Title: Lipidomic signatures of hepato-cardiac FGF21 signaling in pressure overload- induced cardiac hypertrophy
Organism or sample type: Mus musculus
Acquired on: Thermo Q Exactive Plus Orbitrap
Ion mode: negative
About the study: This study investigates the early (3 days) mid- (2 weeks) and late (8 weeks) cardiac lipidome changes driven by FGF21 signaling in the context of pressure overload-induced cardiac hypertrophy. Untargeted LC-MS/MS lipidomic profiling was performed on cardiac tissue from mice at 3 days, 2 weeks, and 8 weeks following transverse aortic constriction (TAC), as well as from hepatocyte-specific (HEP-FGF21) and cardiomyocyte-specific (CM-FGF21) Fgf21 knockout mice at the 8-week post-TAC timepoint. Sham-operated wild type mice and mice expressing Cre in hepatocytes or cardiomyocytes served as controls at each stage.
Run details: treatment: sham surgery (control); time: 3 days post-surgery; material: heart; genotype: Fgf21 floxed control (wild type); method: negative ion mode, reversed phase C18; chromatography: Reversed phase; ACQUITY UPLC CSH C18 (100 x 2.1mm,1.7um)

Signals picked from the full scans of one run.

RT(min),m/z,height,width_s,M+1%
12.29,523.0402,6.4e4,92,-
12.30,353.0246,9.1e4,101,-
12.30,547.0216,8.8e4,193,-
12.33,678.5298,2.3e5,11,-
12.33,628.5358,1.6e5,10,-
12.33,722.5255,1.0e5,10,-
12.33,664.4625,6.7e4,9,-
12.35,943.5009,6.7e4,11,-
12.36,212.9972,1.1e5,4,-
12.36,611.0342,8.9e4,214,-
12.37,600.5138,1.1e5,9,-
12.37,415.0018,6.4e4,70,-
12.38,245.0042,9.3e4,5,-
12.38,579.0279,8.3e4,215,-
12.38,281.0057,7.3e4,119,-
12.38,286.9963,6.4e4,52,-
12.39,255.0061,7.9e4,166,-
12.41,768.5563,1.3e5,12,44
12.42,230.9878,7.3e4,10,-
12.43,1233.7363,1.0e5,29,78
12.45,821.5811,6.3e4,9,-
12.46,332.8273,2.2e5,42,-
12.46,385.0113,7.2e4,118,-
12.46,331.8294,7.0e4,46,-
12.46,844.5868,6.4e4,11,-
12.47,188.9971,1.4e5,157,-
12.47,243.9135,7.6e4,36,-
12.47,207.0043,6.8e4,119,-
12.48,301.9559,1.4e5,33,-
12.48,967.5012,7.0e4,11,-
12.51,244.9170,6.5e4,38,-
12.52,334.8244,7.0e4,42,-
12.52,210.9161,6.6e4,40,-
12.55,882.6247,2.1e5,17,59
12.55,230.9882,8.7e4,8,-
12.55,245.0042,7.3e4,13,-
12.56,322.7982,1.0e5,37,-
12.59,202.8622,6.4e4,34,-
12.60,358.8483,9.2e4,43,-
12.61,212.9974,9.7e4,15,-
12.62,307.0025,8.4e4,176,-
12.62,908.6404,8.4e4,20,59
12.63,216.8455,9.7e4,35,-
12.66,359.8462,1.8e5,42,-
12.70,287.9039,2.4e5,35,-
12.70,803.5810,1.4e5,15,-
12.70,212.9973,7.8e4,4,-
12.72,860.6305,1.9e5,22,-
12.72,183.8551,7.9e4,36,-
12.73,802.5773,2.0e5,14,-
12.73,212.9972,8.2e4,2,-
12.76,283.7818,8.9e4,30,-
12.77,402.8813,1.1e5,29,-
12.77,245.0042,6.9e4,4,-
12.77,340.9409,6.7e4,34,-
12.78,219.8322,1.5e5,38,-
12.78,200.8506,1.3e5,32,-
12.78,171.0064,6.5e4,54,-
12.79,229.8612,1.5e5,32,-
12.83,183.9162,7.4e4,37,-
12.84,212.9972,9.8e4,9,-
12.84,446.8044,7.8e4,20,-
12.88,202.8564,2.5e5,35,-
12.88,220.8868,1.4e5,5,-
12.88,778.5665,1.3e5,14,-
12.88,222.8839,9.1e4,11,-
12.88,227.9066,8.3e4,35,-
12.88,456.8331,8.0e4,30,-
12.88,245.0042,7.8e4,6,-
12.88,324.7953,6.7e4,39,-
12.89,199.8637,7.8e4,32,-
12.90,256.9064,1.5e5,36,-
12.90,349.8172,1.3e5,34,-
12.91,190.8583,9.0e4,35,-
12.92,800.6271,2.4e5,10,-
12.92,161.9124,1.0e5,40,-
12.93,273.0170,1.3e5,148,-
12.93,244.8971,1.2e5,21,-
12.93,217.8776,1.2e5,33,-
12.93,277.8749,1.1e5,39,-
12.93,320.9982,8.6e4,154,-
12.93,389.0059,7.6e4,149,-
12.93,397.0110,7.6e4,42,-
12.93,224.9951,7.5e4,233,-
12.94,265.0107,9.3e4,152,-
12.94,515.0149,7.8e4,38,-
12.94,274.9960,6.8e4,154,-
12.94,249.0155,6.5e4,148,-
12.94,621.0380,6.4e4,30,-
12.95,801.6304,1.1e5,10,-
12.95,914.6048,1.1e5,12,65
12.95,626.5293,7.4e4,9,-
12.95,297.0170,6.8e4,153,-
12.96,653.5484,2.8e5,9,43
12.96,243.8992,1.2e5,32,-
12.96,212.9973,9.6e4,11,-
12.96,704.5457,9.4e4,8,-
12.96,192.8554,6.4e4,27,-
12.96,443.0163,6.3e4,20,-
12.97,453.0182,6.8e4,37,-
12.97,381.0000,6.6e4,31,-
13.00,662.5738,8.4e4,7,47
13.00,220.9837,7.7e4,194,-
13.00,467.0142,6.6e4,140,-
13.01,812.5823,2.6e5,6,48
13.01,283.0013,1.3e5,152,-
13.01,176.9971,1.0e5,244,-
13.01,347.0139,6.9e4,145,-
13.01,415.0018,6.7e4,36,-
13.01,1490.1162,6.4e4,4,-
13.02,243.9529,1.3e5,39,-
13.02,641.0252,6.5e4,9,-
13.03,844.4812,2.5e5,7,62
13.03,892.4870,1.7e5,8,-
13.03,812.5436,1.2e5,7,48
13.03,714.5456,1.1e5,8,-
13.03,308.9981,1.1e5,49,-
13.03,303.0075,8.7e4,165,-
13.03,277.0108,6.7e4,119,-
13.03,365.0047,6.6e4,20,-
13.03,361.0103,6.2e4,6,-
13.05,884.6401,2.2e5,12,61
13.05,890.6295,1.6e5,8,40
13.05,391.0020,8.9e4,63,-
13.05,287.0126,8.2e4,79,-
13.05,296.9973,6.6e4,38,-
13.05,481.0299,6.4e4,95,-
13.05,473.0050,6.4e4,110,-
13.06,698.5505,1.9e5,6,-
13.06,162.8922,1.5e5,86,-
13.06,159.8926,8.3e4,115,-
13.06,363.0095,7.8e4,149,-
13.06,264.9910,7.2e4,95,-
13.06,161.8928,6.8e4,16,-
13.06,883.4556,6.4e4,5,-
13.06,597.0555,6.3e4,174,-
13.07,1381.8576,1.6e5,4,81
13.07,245.0042,8.8e4,23,-
13.07,1233.7357,6.6e4,24,101
13.07,741.5644,6.5e4,4,-
13.08,473.2828,1.9e5,20,33
13.08,234.9996,9.6e4,157,-
13.08,583.0397,9.4e4,56,-
13.08,230.9882,8.2e4,38,-
13.09,699.5531,7.0e4,5,-
13.11,653.5482,2.8e5,5,-
13.11,790.5769,2.2e5,5,52
13.11,1355.8418,1.8e5,4,90
13.11,804.5934,1.4e5,5,52
13.11,854.5924,9.1e4,27,-
13.11,403.0018,6.2e4,11,-
13.12,931.6227,2.7e5,7,56
13.12,966.5749,2.4e5,7,67
13.12,774.5451,2.3e5,25,52
13.12,834.6355,1.6e5,5,-
13.12,757.6141,1.5e5,6,41
13.12,965.5759,1.4e5,7,-
13.12,757.6269,1.4e5,6,-
13.12,920.6406,1.0e5,5,-
13.12,766.5401,8.6e4,35,-
13.12,533.0422,8.3e4,94,-
13.12,677.5458,8.2e4,8,-
13.12,886.6354,6.7e4,4,-
13.14,807.6168,1.7e5,6,49
13.14,156.8936,9.4e4,100,-
13.14,919.5011,8.5e4,7,-
13.14,842.5926,8.2e4,18,-
13.14,657.0563,6.3e4,19,-
13.16,626.5484,1.4e5,14,46
13.16,487.0204,1.1e5,228,-
13.17,878.5929,2.8e5,27,55
13.17,724.5387,2.7e5,17,-
13.17,850.5612,1.9e5,24,58
13.17,257.0052,8.3e4,151,-
13.18,790.5403,2.9e5,30,54
13.18,790.5982,2.1e5,7,54
13.18,218.9880,1.7e5,163,-
13.18,200.9972,1.3e5,237,-
13.18,212.9973,9.3e4,25,-
13.20,332.9984,8.3e4,161,-
13.20,625.0498,7.7e4,151,-
13.20,557.0254,6.4e4,185,-
13.21,796.5884,2.5e5,4,56
13.21,868.6442,1.1e5,5,58
13.21,725.5411,7.1e4,13,-
13.22,869.6754,1.2e5,5,56
13.22,681.5250,1.2e5,2,-
13.22,766.5772,9.9e4,4,-
13.22,908.6398,8.7e4,6,-
13.22,495.0286,7.2e4,54,-
13.22,399.0103,6.8e4,24,-
13.23,928.5186,2.6e5,4,67
13.23,688.5888,1.9e5,4,-
13.23,481.3327,1.9e5,8,33
13.23,927.5044,9.4e4,3,-
13.23,977.5212,8.6e4,6,-
13.23,481.0129,7.0e4,45,-
13.23,637.0324,6.6e4,36,-
13.24,231.9312,2.0e5,28,-
13.24,900.5081,1.8e5,4,72
13.24,633.5579,1.7e5,9,54
13.24,808.5857,1.1e5,4,-
13.24,559.0410,1.1e5,16,-
13.24,545.0255,9.4e4,27,-
13.24,696.5068,9.2e4,26,-
13.24,431.0163,8.8e4,44,-
13.24,459.3272,7.9e4,12,-
13.24,605.0262,7.5e4,11,-
13.24,511.0207,7.1e4,26,-
13.24,505.3329,6.9e4,21,-
13.24,553.0131,6.8e4,8,-
13.24,587.0352,6.7e4,8,-
13.24,422.3283,6.4e4,4,-
13.26,948.4667,1.1e5,4,-
13.26,866.6288,9.9e4,4,-
13.26,834.5303,8.9e4,39,-
13.26,221.0037,7.8e4,206,-
13.26,449.0069,7.6e4,77,-
13.26,631.5425,7.2e4,4,-
13.26,609.0383,6.9e4,104,-
13.26,693.0383,6.9e4,13,-
13.26,942.4732,6.7e4,5,-
13.26,493.0123,6.5e4,6,-
13.26,377.0247,6.4e4,9,-
13.27,1211.7516,1.5e5,8,59
13.27,539.0347,7.7e4,82,-
13.27,509.0241,7.7e4,55,-
13.27,503.0155,7.3e4,43,-
13.28,614.5285,2.5e5,3,-
13.28,832.5867,1.8e5,4,-
13.28,1235.7509,1.4e5,10,71
13.28,413.0259,8.8e4,14,-
13.28,483.0089,8.3e4,55,-
13.28,679.0587,8.0e4,41,-
13.28,521.0441,7.9e4,29,-
13.28,173.0019,6.8e4,21,-
13.28,591.0473,6.7e4,23,-
13.28,525.0190,6.6e4,82,-
13.29,276.9916,9.9e4,109,-
13.29,941.4759,9.9e4,6,-
13.29,483.0454,9.7e4,41,-
13.29,885.6425,7.2e4,5,-
13.29,190.8874,6.8e4,90,-
13.29,253.0104,6.3e4,38,-
13.31,612.5575,2.6e5,4,41
13.31,910.6556,9.9e4,11,59
13.31,380.9999,6.6e4,18,-
13.33,732.5560,1.8e5,5,-
13.33,215.8453,1.3e5,7,-
13.33,673.5745,1.2e5,3,-
13.33,161.9123,1.1e5,7,-
13.33,219.8322,1.0e5,15,-
13.33,301.9559,8.2e4,6,-
13.33,639.0654,7.0e4,8,-
13.34,198.8635,1.9e5,8,-
13.34,259.9010,1.2e5,8,-
13.34,243.9529,9.3e4,7,-
13.34,245.0038,7.7e4,3,-
13.34,802.4710,6.7e4,3,-
13.34,657.0565,6.4e4,43,-
13.35,872.6395,1.1e5,13,-
13.35,712.5659,8.8e4,9,-
13.35,385.0112,8.2e4,66,-
13.35,851.4741,7.3e4,3,-
13.35,271.0012,7.2e4,117,-
13.35,157.8996,6.4e4,14,-
13.35,742.5768,6.3e4,4,-
13.36,830.6086,1.7e5,4,50
13.36,905.5213,1.0e5,4,-
13.38,820.5873,2.8e5,5,-
13.38,953.5216,1.7e5,7,75
13.38,199.8502,9.3e4,7,-
13.38,335.0141,7.0e4,162,-
13.40,872.6847,2.8e5,4,-
13.40,676.5892,2.4e5,4,-
13.40,451.0026,7.1e4,41,-
13.40,249.0154,6.8e4,13,-
13.40,295.0013,6.6e4,60,-
13.40,527.0347,6.4e4,35,-
13.42,894.6606,2.5e5,6,52
13.42,877.4901,1.7e5,5,-
13.42,718.5612,1.7e5,4,-
13.42,819.6605,1.7e5,4,46
13.42,828.4860,1.5e5,7,70
13.42,399.0100,6.4e4,21,-
13.43,927.5058,2.6e5,3,57
13.43,960.6700,2.3e5,4,53
13.43,774.5815,1.2e5,4,-
13.43,926.5068,1.0e5,4,-
13.43,762.6027,1.0e5,7,-
13.43,619.0215,8.0e4,94,-
13.43,846.5642,7.7e4,3,-
13.43,427.0212,7.1e4,78,-
13.44,874.6657,2.7e5,4,46
13.44,1005.6065,2.5e5,5,-
13.44,781.5838,2.3e5,4,-
13.44,925.6630,2.0e5,5,68
13.44,704.5609,1.9e5,5,50
13.44,649.5144,8.6e4,6,-
13.44,381.0198,8.4e4,44,-
13.44,1369.8564,7.7e4,3,-
13.44,463.0028,6.6e4,12,-
13.44,499.0208,6.3e4,85,-
13.45,847.6475,2.6e5,5,-
13.45,934.6563,2.0e5,5,73
13.45,677.5450,1.3e5,3,-
13.45,822.6004,1.2e5,8,-
13.45,519.0265,1.1e5,54,-
13.45,367.0203,9.2e4,69,-
13.45,195.0065,7.1e4,188,-
13.45,418.9964,6.5e4,13,-
13.45,599.0346,6.4e4,16,-
13.46,990.7101,2.2e5,3,60
13.46,797.6567,2.2e5,5,75
13.46,203.9401,1.2e5,30,-
13.46,808.5863,1.0e5,3,-
13.46,403.0214,8.0e4,51,-
13.46,445.0119,8.0e4,12,-
13.46,271.0211,6.4e4,17,-
13.48,870.6600,1.7e5,7,-
13.48,451.0391,9.0e4,229,-
13.48,397.0310,8.0e4,44,-
13.48,591.0280,6.9e4,20,-
13.48,661.0319,6.3e4,176,-
13.49,979.5915,2.9e5,6,-
13.49,220.8866,2.1e5,7,-
13.49,222.8838,1.2e5,4,-
13.49,571.0409,6.7e4,42,-
13.49,605.0433,6.4e4,6,-
13.50,700.6102,8.9e4,3,-
13.50,885.6106,8.9e4,3,-
13.50,595.0397,7.5e4,38,-
13.50,350.9891,7.1e4,56,-
13.50,621.0376,6.5e4,20,-
13.51,863.6865,2.0e5,5,58
13.51,545.0253,8.5e4,19,-
13.51,587.0148,7.6e4,99,-
13.51,477.0181,7.0e4,81,-
13.51,607.0403,6.4e4,9,-
13.51,228.9907,6.4e4,15,-
13.51,317.0229,6.3e4,15,-
13.52,241.0103,1.7e5,255,-
13.52,337.0298,1.2e5,74,-
13.52,423.0079,1.0e5,51,-
13.52,197.0022,9.9e4,49,-
13.52,389.0061,8.8e4,18,-
13.52,336.9935,8.2e4,37,-
13.52,255.0261,8.1e4,42,-
13.52,245.0040,7.4e4,7,-
13.52,559.0216,6.8e4,15,-
13.52,545.0425,6.3e4,18,-
13.52,830.5019,6.3e4,4,-
13.54,170.9863,1.4e5,83,-
13.54,315.0277,7.3e4,9,-
13.54,531.0268,7.1e4,74,-
13.54,517.0310,6.7e4,170,-
13.54,459.0277,6.4e4,27,-
13.55,233.0039,1.4e5,74,-
13.55,883.6925,1.1e5,6,77
13.55,880.5175,1.0e5,3,-
13.55,902.5066,9.0e4,4,-
13.55,501.0362,8.6e4,55,-
13.55,187.1060,7.3e4,84,-
13.55,349.0134,7.2e4,47,-
13.55,697.0494,7.1e4,20,-
13.56,872.6178,2.0e5,4,59
13.56,903.5058,2.0e5,4,-
13.56,854.5019,1.9e5,4,77
13.56,207.0042,8.1e4,71,-
13.56,822.5646,7.8e4,3,-
13.56,974.6163,7.4e4,6,-
13.56,285.0166,6.6e4,9,-
13.56,597.0185,6.3e4,80,-
13.57,816.5926,2.1e5,4,53
13.57,769.6236,1.5e5,3,62
13.57,929.5211,8.3e4,5,57
13.57,475.0220,6.6e4,5,-
13.58,212.9972,9.4e4,12,-
13.58,332.9983,8.0e4,31,-
13.59,743.6082,1.9e5,4,51
13.59,844.6082,1.9e5,11,-
13.59,463.0394,6.5e4,14,-
13.61,355.0203,1.8e5,96,-
13.61,259.0010,1.7e5,95,-
13.61,206.9416,1.3e5,115,-
13.61,874.6664,1.0e5,8,-
13.61,289.0117,1.0e5,29,-
13.61,245.0038,8.2e4,5,-
13.61,171.0188,7.7e4,36,-
13.61,164.9956,7.6e4,16,-
13.61,217.0087,6.6e4,45,-
13.61,231.0046,6.3e4,13,-
13.61,255.0061,6.3e4,84,-
13.61,281.0056,6.3e4,86,-
13.62,373.0109,1.5e5,222,-
13.62,1213.7675,1.2e5,9,71
13.62,936.6705,9.4e4,6,-
13.62,333.0186,9.1e4,97,-
13.62,154.9913,8.8e4,55,-
13.62,505.0117,8.6e4,16,-
